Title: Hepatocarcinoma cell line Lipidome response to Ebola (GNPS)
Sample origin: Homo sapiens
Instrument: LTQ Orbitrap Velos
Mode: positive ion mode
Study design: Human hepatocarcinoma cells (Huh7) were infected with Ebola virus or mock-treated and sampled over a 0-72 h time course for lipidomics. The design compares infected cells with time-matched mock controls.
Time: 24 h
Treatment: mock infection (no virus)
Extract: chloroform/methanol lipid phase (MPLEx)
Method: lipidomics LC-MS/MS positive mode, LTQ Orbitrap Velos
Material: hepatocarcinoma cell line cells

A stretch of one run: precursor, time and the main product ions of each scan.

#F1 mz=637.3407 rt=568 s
strong (>30%): 353.1879 581.2842 637.3420
medium (5-30%): 165.0312 241.0626 297.1253 525.2224 581.2032
weak (<5%): 525.1543

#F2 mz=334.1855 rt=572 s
strong (>30%): 97.0885 149.1640 169.1385 316.2764 317.1956
medium (5-30%): 99.1334 109.1417 115.1167 123.1338 131.1559 139.0869 141.1255 171.1814 187.1740 215.2210 248.3122 274.2891 299.2383

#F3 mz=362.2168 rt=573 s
strong (>30%): 97.0727 344.3984 345.2534
medium (5-30%): 99.0119 101.1015 111.1437 113.0611 115.0545 123.1249 141.1143 157.1490 181.1352 232.1024 274.1936 311.1235 327.1480 334.2598 343.3725

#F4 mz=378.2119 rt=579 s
strong (>30%): 97.0555 99.0928 115.1141 123.0751 157.1019 359.2793 360.2832 361.3282
medium (5-30%): 101.0768 113.0871 121.0852 141.0877 142.1855 248.1801 318.3164 332.1812 342.3770 343.1429

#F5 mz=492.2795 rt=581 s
strong (>30%): 362.3682 473.4215 474.4308 475.3586
medium (5-30%): 111.0242 112.9786 115.0469 131.0509 157.0789 319.1016 403.3535 429.5013 431.6714 432.3749 455.3578 456.4965 457.3217 483.7670

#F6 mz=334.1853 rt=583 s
strong (>30%): 97.1055 99.1342 169.1961 316.2192 317.2106
medium (5-30%): 101.1325 113.0533 115.1287 124.9489 131.1382 149.0717 155.1088 157.1144 167.1678 171.1090 274.3427 292.1959 299.1545

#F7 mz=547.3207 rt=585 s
strong (>30%): 529.4608 530.4136
medium (5-30%): 309.3677 417.2242 433.2880 459.3564 485.4505 487.2532 488.7015 489.4599 503.5060 511.4398 512.3517 528.6641
weak (<5%): 311.2549 333.2909 501.6725

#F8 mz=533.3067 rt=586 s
strong (>30%): 473.2639 515.4363 516.4197 524.8757
medium (5-30%): 123.1074 343.2343 391.2028 403.3896 419.3397 445.4677 459.3564 471.5234 475.4412 487.4391 489.1556 497.4578 498.4794 514.5458

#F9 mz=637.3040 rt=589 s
strong (>30%): 393.1123 581.3212
medium (5-30%): 337.0461 413.0869 449.2587 469.1692 525.2534
weak (<5%): 363.2390 619.5472

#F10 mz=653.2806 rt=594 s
strong (>30%): 541.1572 597.2197 653.2822
medium (5-30%): 329.0972 409.0635
weak (<5%): 485.0942

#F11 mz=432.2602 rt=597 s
strong (>30%): 283.3517 415.3435 416.2894
medium (5-30%): 127.1712 275.1787 319.1815 345.2433 373.2468 375.2418 387.4053 391.2130 397.3860 398.3302 414.3205
weak (<5%): 151.1368 191.2369 359.3833 377.2159

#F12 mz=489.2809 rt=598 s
strong (>30%): 471.3484 480.8134
medium (5-30%): 341.2910 359.2308 377.1999 389.3893 401.0977 415.2661 429.2198 431.2528 433.3159 443.3605 445.3037 447.3702 453.4297 454.3701 470.4215 472.3900

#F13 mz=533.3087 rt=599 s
strong (>30%): 475.2495 515.4213 516.3326 524.8445
medium (5-30%): 343.3135 403.1540 433.3713 439.3263 445.4074 457.3468 459.3570 473.3107 487.4314 489.4560 497.2963 498.4208 514.6639 521.7678

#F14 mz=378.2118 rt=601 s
strong (>30%): 99.1314 115.1468 123.1444 157.1190 248.2033 359.2921 360.2715 361.2823
medium (5-30%): 101.1118 113.1190 155.1868 195.2166 287.2162 289.8124 316.2751 317.3198 318.2073 343.3302

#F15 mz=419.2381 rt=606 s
strong (>30%): 99.0439 109.1011 123.0807 123.1165 137.0966 211.0954 361.2306 363.1632 401.3080
medium (5-30%): 151.9116 192.8342 282.9847

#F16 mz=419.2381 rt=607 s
strong (>30%): 401.3056
medium (5-30%): 123.1290 157.1564 261.2412 275.1690 277.3100 319.2397 331.2938 359.1773 361.1614 363.1766 373.3506 383.2924 400.3919 402.2137
weak (<5%): 384.2399 391.3634

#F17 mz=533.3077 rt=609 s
strong (>30%): 473.3475 514.7631 515.4670 516.3636
medium (5-30%): 375.2816 403.2659 429.2711 445.4088 471.7336 474.4933 475.2883 477.2208 487.4919 489.3203 497.4012 498.4398 521.8848 524.9509

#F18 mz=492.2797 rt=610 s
strong (>30%): 123.1267 362.2607 457.2706 473.4481 474.4054 475.2945
medium (5-30%): 111.0725 113.0107 115.1116 157.1469 248.1375 403.4589 404.4091 425.3296 432.2887 433.2607 445.4977 456.3819

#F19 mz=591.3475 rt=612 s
strong (>30%): 573.4743 574.3887
medium (5-30%): 403.3761 417.1056 461.3932 477.3032 491.3589 503.4032 515.2762 528.6335 529.5363 531.3067 533.3588 545.3884 547.3602 555.5597 556.4410 572.5640

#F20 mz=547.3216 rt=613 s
strong (>30%): 529.4375 530.4621
medium (5-30%): 237.2329 401.3192 405.3530 417.3482 459.3915 473.3142 485.5117 487.3873 489.4374 502.9216 503.6731 511.3767 512.4082 528.5099
weak (<5%): 123.0900 335.3331

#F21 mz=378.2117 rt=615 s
strong (>30%): 97.0642 113.1205 115.1285 360.2959 361.1708
medium (5-30%): 95.0910 111.1346 131.1163 137.1766 139.1733 141.1198 142.1357 157.1379 159.1270 231.2342 248.1825 289.3158 318.2786

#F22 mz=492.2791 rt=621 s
strong (>30%): 362.2735 473.3986 474.4022 475.2610
medium (5-30%): 113.0049 115.1331 123.1325 157.1366 403.4323 425.2690 429.4412 432.4324 433.3514 434.4774 447.4516 456.3978 457.3483 483.4956

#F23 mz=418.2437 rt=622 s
strong (>30%): 109.1014 113.0592 121.1009 123.0806 123.1159 131.1181 137.0972 149.1802 188.9066 331.2975 401.3080 418.2404
medium (5-30%): 102.8919 135.1206 193.0940 277.3300

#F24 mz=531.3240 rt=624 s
strong (>30%): 513.4029 514.4597
medium (5-30%): 123.0216 211.0379 313.1936 345.2426 375.2311 377.2275 401.3109 443.3551 455.3593 471.3722 473.3910 487.4415 495.5192 496.3608 499.3536 512.5665

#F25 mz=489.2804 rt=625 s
strong (>30%): 445.3092 471.3512 472.3181 480.8781
medium (5-30%): 317.3259 319.2136 359.2982 377.0791 401.3224 413.2540 429.3287 431.0429 433.1313 443.3822 446.4746 453.2971 454.2956 470.3853

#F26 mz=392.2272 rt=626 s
strong (>30%): 149.0345 280.1862 374.3209 375.2475
medium (5-30%): 97.1339 99.0735 109.1378 111.1269 113.0914 115.1202 149.9977 157.1398 166.9970 279.2912 329.2896 332.3054 357.2324 373.3968

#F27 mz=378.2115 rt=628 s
strong (>30%): 99.0682 113.1513 115.0873 123.1129 157.0515 248.1929 318.1873 359.3285 360.3363 361.2593
medium (5-30%): 95.0950 109.0689 111.0511 141.1856 171.0271 336.3292 342.3425 343.2490

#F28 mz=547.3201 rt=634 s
strong (>30%): 529.4413 530.4863
medium (5-30%): 417.2559 447.3197 459.4169 485.4510 487.2531 489.3473 503.2332 511.4738 512.3495 528.5153
weak (<5%): 359.2556 403.2249 501.5122

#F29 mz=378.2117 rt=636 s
strong (>30%): 101.0900 111.1439 114.9996 157.1536 360.4290 361.2594
medium (5-30%): 85.0880 125.1172 131.1094 165.1846 180.9832 206.2427 231.2563 289.3613 290.1797 317.6867 319.2513 334.2133

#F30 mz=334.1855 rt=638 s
strong (>30%): 169.1578 316.2092 317.2777
medium (5-30%): 99.1223 109.1378 115.1255 123.1378 141.1158 149.1547 157.1937 167.1172 171.1826 229.2479 246.2424 267.1724 274.1773 275.0193 292.1305

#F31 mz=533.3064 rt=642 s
strong (>30%): 515.3449
medium (5-30%): 255.0125 343.2171 387.2408 403.1467 445.3880 457.4286 459.2198 473.4587 475.3256 487.3749 489.3957 498.4580 516.3564 524.2620 524.9954
weak (<5%): 360.2106 472.7903

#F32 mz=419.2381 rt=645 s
strong (>30%): 401.3014
medium (5-30%): 123.1193 265.2687 275.2086 289.2932 305.1604 331.3404 342.3385 345.2074 359.1867 361.2375 363.3045 373.3905 375.2301 377.3462 383.3551 400.3468 402.3258

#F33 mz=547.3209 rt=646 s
strong (>30%): 529.3973 530.3353
medium (5-30%): 311.1559 347.2087 403.3156 417.2359 447.3927 459.4625 471.3818 485.5000 487.3416 489.2748 501.4915 503.4911 511.5863 512.4709 528.4913 538.8257

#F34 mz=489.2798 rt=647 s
strong (>30%): 471.3977
medium (5-30%): 317.0149 329.3391 359.2476 377.2159 389.2792 401.1748 413.3686 429.3554 431.3368 433.1262 445.3148 453.4789 454.2450 470.7098 472.3194 477.8138 480.8524

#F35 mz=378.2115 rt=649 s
strong (>30%): 99.1306 111.1438 115.1539 248.1336 360.3164 361.2482
medium (5-30%): 109.0404 113.0437 123.1305 131.1532 137.1838 141.1243 142.0310 157.1570 289.2065 290.2595 342.2206 359.4073

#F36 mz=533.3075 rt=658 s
strong (>30%): 515.2863
medium (5-30%): 343.2880 401.3104 403.2639 405.4277 419.3222 445.2895 457.3979 459.4439 471.5730 473.2233 475.3901 487.5235 489.2896 497.5427 498.4604 516.2995 524.8969

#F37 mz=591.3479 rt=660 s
strong (>30%): 531.2702 573.4825 574.4705
medium (5-30%): 361.3671 405.1617 433.2826 461.3814 477.4509 502.5802 503.4802 515.4053 517.4932 529.4852 533.3660 545.3771 547.4496 555.5677 572.8458

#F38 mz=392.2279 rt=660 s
strong (>30%): 113.0505 149.0293 279.2884 280.3181 374.3487 375.2217
medium (5-30%): 99.1113 109.0742 123.0761 150.0770 157.1103 194.9406 262.2207 332.2616 346.4134 355.7941 357.3164 373.3100

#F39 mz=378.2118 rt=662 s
strong (>30%): 97.0949 99.1232 113.0663 115.1042 123.0526 157.0901 248.2178 360.2744 361.2748
medium (5-30%): 95.1254 137.1463 141.1313 289.2254 302.2235 318.3521 342.1613 343.1266 359.3524

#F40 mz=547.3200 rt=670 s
strong (>30%): 529.3074 530.3834
medium (5-30%): 311.2069 403.1465 417.2919 459.3212 486.4133 487.3711 489.3592 501.4105 503.4578 511.3813
weak (<5%): 347.2859 361.2608 433.3111 471.2935 473.3655 512.4725

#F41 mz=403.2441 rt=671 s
strong (>30%): 283.2345 385.3012 386.2199
medium (5-30%): 191.1527 255.1436 271.0702 284.2832 311.2052 326.3491 329.2105 343.1361 345.2459 347.2132 357.3027 361.2301 367.3392 375.4065 384.3978

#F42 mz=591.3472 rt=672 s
strong (>30%): 573.4650 574.5252
medium (5-30%): 347.2908 387.2570 390.1579 421.3213 461.3159 489.4001 491.5482 503.3410 515.3715 529.5166 531.2808 532.3722 533.3543 545.4946 547.3901 572.6365

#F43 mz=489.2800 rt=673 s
strong (>30%): 471.1925
medium (5-30%): 123.1151 269.1731 317.2529 335.2382 359.1570 377.1485 391.3305 401.2132 415.3636 429.5029 431.3784 433.2957 443.4622 453.3891 454.3106 472.1837 480.8756

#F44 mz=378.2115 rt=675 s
strong (>30%): 97.1344 99.1263 115.0709 123.1233 157.1877 360.2508 361.1748
medium (5-30%): 95.0928 109.1189 111.1406 113.0948 141.0946 142.1301 155.1358 248.0875 318.2953 343.1878 359.2896

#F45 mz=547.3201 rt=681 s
strong (>30%): 529.4165 530.4661
medium (5-30%): 311.2946 417.3040 459.4592 473.3195 485.4247 487.3161 489.3498 512.5135 528.3470
weak (<5%): 343.3337 357.1990 361.3664 433.3748 447.4152 501.4799

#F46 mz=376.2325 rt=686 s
strong (>30%): 99.0431 157.0434 341.2209 358.3207 359.2125
medium (5-30%): 97.1306 109.0971 111.1376 113.1271 115.1235 123.1158 141.1551 169.1634 241.2209 299.2323 316.1329 340.4126 357.4386

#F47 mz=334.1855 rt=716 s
strong (>30%): 100.9913 171.1274 316.1605 317.2375
medium (5-30%): 97.1242 99.0261 113.0951 115.0740 123.1588 139.1851 141.1032 149.0570 157.1997 167.1234 169.2001 274.2238 288.1964 298.9859

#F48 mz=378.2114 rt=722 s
strong (>30%): 97.1273 99.1116 113.0666 157.1371 248.2393 360.2961 361.3019
medium (5-30%): 95.0806 115.0894 137.1563 139.1446 141.1643 155.1930 289.2673 321.2065 342.2955 343.2957 359.2379

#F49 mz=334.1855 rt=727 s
strong (>30%): 97.0586 101.1164 113.1061 115.1230 316.2846 317.2119
medium (5-30%): 99.0713 149.1571 157.1502 167.1975 169.0795 171.1407 204.1947 241.2222 242.9272 276.2734 298.3011 299.2345

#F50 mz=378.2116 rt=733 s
strong (>30%): 113.1049 115.1273 141.0370 248.1988 359.3627 360.3624 361.2310
medium (5-30%): 97.1310 101.1354 142.1266 155.1317 157.1931 287.3327 289.1779 318.2170 327.3458 332.4015 343.2047

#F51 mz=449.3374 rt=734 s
strong (>30%): 431.3525
medium (5-30%): 123.1491 177.0648 277.2661 319.1854 333.2598 349.3214 361.3257 371.3714 387.3753 389.1808 391.3303 403.4095 405.3443 413.4500 414.3254 430.4686 432.3537

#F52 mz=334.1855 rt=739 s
strong (>30%): 274.1750 316.2474 317.1967
medium (5-30%): 113.1390 123.1353 131.1056 141.1470 143.1111 149.1577 157.1238 167.1507 169.0587 171.1516 204.1274 241.2780 270.3222 276.2901 299.3024

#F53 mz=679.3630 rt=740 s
strong (>30%): 447.4206 549.5844 619.4718 634.9833 661.7369 662.5897
medium (5-30%): 231.0937 265.1883 336.2402 361.2485 363.3130 395.3380 407.2695 565.3929 591.3272 603.0172 605.4730 607.4365

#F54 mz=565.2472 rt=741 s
strong (>30%): 509.1541
medium (5-30%): 271.2238 279.1125 335.1843 453.1338

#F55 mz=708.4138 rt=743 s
strong (>30%): 621.3613
medium (5-30%): 321.2705 326.9943 364.2932 387.3424 503.3019 504.1974 520.2316 521.3640 562.4476 622.4366 645.9951 691.1040
weak (<5%): 379.4259 495.3612 559.4083 639.5381 647.5462

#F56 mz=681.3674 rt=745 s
strong (>30%): 622.4003
medium (5-30%): 621.3943 625.2692 639.3238 662.8158 663.6119 664.6572
weak (<5%): 291.6819 519.4545 593.5173

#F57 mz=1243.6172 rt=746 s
strong (>30%): 621.3760 622.4433 623.4120
weak (<5%): 566.5733

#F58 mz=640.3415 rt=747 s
strong (>30%): 584.3600 623.4942
medium (5-30%): 388.2999 433.2381 434.2393 510.5316 528.3067 566.5588 583.4668 621.9603 622.7780
weak (<5%): 341.3126 387.0270 527.3936

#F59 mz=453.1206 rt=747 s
strong (>30%): 223.0521 397.0605 453.1233
medium (5-30%): 159.0806 241.0627 279.1147 297.1253
weak (<5%): 175.0156

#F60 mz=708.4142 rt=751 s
strong (>30%): 621.3600
medium (5-30%): 276.1450 283.2179 321.1480 421.0931 478.4106 520.4156 521.3334 544.0181 548.4245 575.4276 577.4483 620.4645 622.3606 632.0226 672.6851 689.7558 691.5710

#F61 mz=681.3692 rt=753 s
strong (>30%): 551.4335 621.2736 622.3486 662.6218 663.5895
medium (5-30%): 184.1461 379.2519 421.3540 479.3747 507.3957 509.3458 565.4296 570.7799 593.5840 605.3461 623.4620 637.3381 639.3752

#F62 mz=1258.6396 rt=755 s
strong (>30%): 435.4445 699.5636 1173.8435 1213.0753 1214.4731 1220.9523 1240.4512 1241.2855
medium (5-30%): 350.2677 523.3267 619.5047 902.7025 954.8798 991.9276 1057.8013 1154.6133 1197.4324 1256.6982

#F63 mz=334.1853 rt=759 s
strong (>30%): 101.1200 171.2180 316.2405 317.1817
medium (5-30%): 97.1054 99.0935 109.1089 111.1157 113.1132 123.1625 141.1316 149.0833 157.1279 167.1910 169.1522 258.2309 259.2515 299.2525

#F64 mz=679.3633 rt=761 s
strong (>30%): 184.0260 661.5285 662.5251
medium (5-30%): 185.0578 335.1823 417.3260 435.2387 477.3129 479.3154 491.4001 547.2267 549.4368 591.5024 605.5006 619.5175 621.5821 633.5715 660.7595

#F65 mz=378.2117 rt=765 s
strong (>30%): 96.9906 99.0693 113.0668 141.0383 157.0208 359.3458 360.4053 361.2881
medium (5-30%): 101.1128 111.1301 115.0992 137.1419 155.1044 248.2644 289.2101 332.3032 342.3086 343.1523

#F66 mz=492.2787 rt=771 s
strong (>30%): 362.2170 432.3217 473.4370 474.3985 475.3283
medium (5-30%): 113.1255 115.0237 123.1230 131.0316 141.0058 157.0894 248.2440 319.3013 403.3658 431.3413 434.2496 446.4613 457.3364

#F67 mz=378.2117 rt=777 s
strong (>30%): 97.1341 99.0898 101.0532 111.0658 113.0928 115.1308 123.0798 141.0470 157.0340 248.1737 359.2560 360.3425 361.2484
medium (5-30%): 109.0940 137.0827 142.0156 342.1902 343.2226

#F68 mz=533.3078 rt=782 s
strong (>30%): 473.2986 515.4423 524.9410
medium (5-30%): 329.2322 343.2321 375.2550 403.3501 433.3335 445.3234 471.4840 475.3997 487.3780 489.4520 497.5824 498.4541 514.5255 516.3185 521.7696

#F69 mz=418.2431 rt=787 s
strong (>30%): 85.0932 127.1565 275.2513 293.2713 401.3331 402.3093
medium (5-30%): 71.0466 123.1315 149.0897 261.2489 331.2772 359.2272 361.3958 363.2753 375.2489 383.3410 384.2426 400.3328

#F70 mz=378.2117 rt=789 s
strong (>30%): 97.0500 99.0332 113.0614 123.1396 157.1595 248.1819 360.2764 361.2686
medium (5-30%): 101.1386 109.1304 111.0779 115.1366 125.0693 137.1253 141.0559 318.2337 342.3945 359.4363

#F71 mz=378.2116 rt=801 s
strong (>30%): 99.1323 113.0927 115.0298 123.1322 141.0943 157.1767 248.2017 318.1703 360.2985 361.1936
medium (5-30%): 101.0916 109.1201 155.1336 189.1996 262.2182 290.2395 342.4189 343.3270

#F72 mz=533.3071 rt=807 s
strong (>30%): 515.4644 516.4143 524.9470
medium (5-30%): 221.2219 403.3035 419.3081 445.4349 456.2784 459.1599 471.5409 472.6789 473.3870 475.0779 477.4373 487.3423 489.3627 497.5947 498.3304

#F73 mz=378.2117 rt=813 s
strong (>30%): 99.1081 113.0738 115.1333 156.9782 247.9736 360.2508 361.2089
medium (5-30%): 95.0362 111.1204 139.0711 141.1350 142.1334 155.1356 231.0713 318.1153 342.3240 343.1884 359.4089

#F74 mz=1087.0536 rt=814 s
strong (>30%): 273.1515 482.4294 600.5927 685.6589 719.4075 722.5198 752.6306 769.6450 814.7407 919.9087 928.8331 971.3783 980.9459 1025.1354 1027.0400 1044.2754 1051.5729 1068.9603
